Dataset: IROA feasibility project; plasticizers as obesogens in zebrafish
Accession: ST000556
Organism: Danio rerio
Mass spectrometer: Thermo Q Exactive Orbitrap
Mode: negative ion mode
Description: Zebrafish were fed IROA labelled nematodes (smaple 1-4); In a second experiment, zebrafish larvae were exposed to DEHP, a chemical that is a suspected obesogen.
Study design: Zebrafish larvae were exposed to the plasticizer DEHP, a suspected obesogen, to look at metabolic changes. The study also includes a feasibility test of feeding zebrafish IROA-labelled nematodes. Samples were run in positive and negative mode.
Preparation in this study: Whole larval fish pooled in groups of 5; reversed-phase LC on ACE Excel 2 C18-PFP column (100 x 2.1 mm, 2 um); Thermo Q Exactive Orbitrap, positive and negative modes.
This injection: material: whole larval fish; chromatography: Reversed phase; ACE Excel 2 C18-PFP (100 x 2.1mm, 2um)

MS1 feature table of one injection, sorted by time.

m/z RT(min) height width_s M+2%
279.100 8.21 2.3e4 2 -
215.092 8.21 1.2e5 3 -
273.098 8.21 3.4e4 3 -
92.025 8.22 4.8e4 5 -
167.139 8.23 2.5e4 3 -
198.155 8.23 2.0e4 2 -
254.100 8.25 2.3e4 2 -
145.087 8.25 5.7e4 2 -
262.101 8.26 3.2e4 2 -
104.954 8.26 6.1e4 49 -
229.107 8.26 6.0e4 3 -
194.113 8.26 4.3e4 2 -
232.090 8.26 2.3e4 2 -
240.135 8.27 3.5e4 2 -
243.124 8.29 2.9e4 3 -
255.087 8.30 5.7e4 2 -
95.025 8.30 3.2e4 7 -
213.077 8.30 2.4e4 3 -
92.025 8.30 5.2e4 3 -
287.114 8.31 2.2e4 2 -
257.103 8.32 5.6e4 3 -
372.902 8.32 2.2e4 21 -
331.139 8.32 3.2e4 2 -
112.979 8.32 1.9e4 5 -
247.119 8.34 6.5e4 3 -
170.943 8.35 2.7e4 50 -
242.114 8.35 4.7e4 2 -
146.939 8.36 1.2e5 50 -
92.025 8.36 4.5e4 4 -
234.097 8.36 2.5e4 2 -
229.107 8.36 2.2e4 2 -
316.947 8.36 3.9e4 21 -
159.066 8.36 3.3e4 5 -
446.906 8.37 2.1e4 20 -
176.960 8.37 3.9e4 50 -
78.958 8.37 2.1e4 12 -
127.077 8.37 1.9e4 4 -
304.914 8.38 7.6e4 22 -
310.930 8.38 7.3e4 21 -
232.915 8.38 3.2e4 21 -
317.123 8.40 8.1e4 3 -
189.077 8.40 2.3e4 3 -
190.928 8.40 1.3e5 50 -
307.094 8.40 2.1e4 2 -
112.999 8.41 8.1e4 84 -
215.093 8.42 4.2e4 3 -
130.984 8.42 1.9e4 22 -
92.025 8.42 4.3e4 4 -
95.025 8.42 2.9e4 8 -
259.155 8.42 2.7e4 2 -
185.082 8.43 6.2e4 3 -
375.166 8.43 3.4e4 4 -
207.012 8.43 3.2e4 2 -
217.108 8.44 3.4e4 3 -
242.114 8.44 7.8e4 2 -
234.096 8.44 4.2e4 2 -
243.087 8.44 2.0e4 4 -
175.959 8.45 9.7e4 50 -
378.919 8.45 4.1e4 21 -
329.160 8.45 2.5e4 4 -
231.932 8.45 2.0e4 50 -
187.097 8.45 3.6e4 8 -
365.137 8.45 3.0e4 3 26
238.931 8.46 2.3e4 21 -
129.976 8.46 6.0e4 49 -
248.960 8.47 1.0e5 22 -
259.155 8.47 3.3e4 2 -
112.989 8.48 6.3e4 11 -
92.025 8.49 4.2e4 5 -
146.966 8.49 2.2e4 48 -
135.971 8.49 2.1e4 24 -
160.842 8.49 1.4e5 1 -
162.839 8.49 1.3e5 1 -
71.012 8.49 5.5e4 1 -
273.098 8.49 4.0e4 2 -
164.836 8.49 3.7e4 1 -
170.871 8.49 2.8e4 1 -
126.881 8.49 2.5e4 1 -
312.023 8.50 3.5e4 2 -
452.009 8.50 3.2e4 1 -
323.055 8.50 3.9e4 3 -
531.117 8.50 2.9e4 2 -
742.228 8.51 1.0e5 2 -
241.961 8.51 7.6e4 3 -
362.040 8.51 6.0e4 3 -
292.037 8.51 5.6e4 3 -
525.100 8.51 5.1e4 2 -
291.044 8.51 3.0e4 2 -
233.180 8.51 2.2e4 2 -
736.210 8.51 8.5e4 2 -
549.126 8.51 7.2e4 2 -
132.030 8.51 3.8e4 3 -
92.007 8.51 9.5e4 107 -
159.006 8.51 5.5e4 2 -
758.187 8.51 5.3e4 1 -
157.800 8.51 4.2e4 1 -
330.059 8.51 3.5e4 2 -
509.136 8.52 1.3e5 2 -
158.216 8.52 6.8e4 2 -
80.974 8.52 3.9e4 128 -
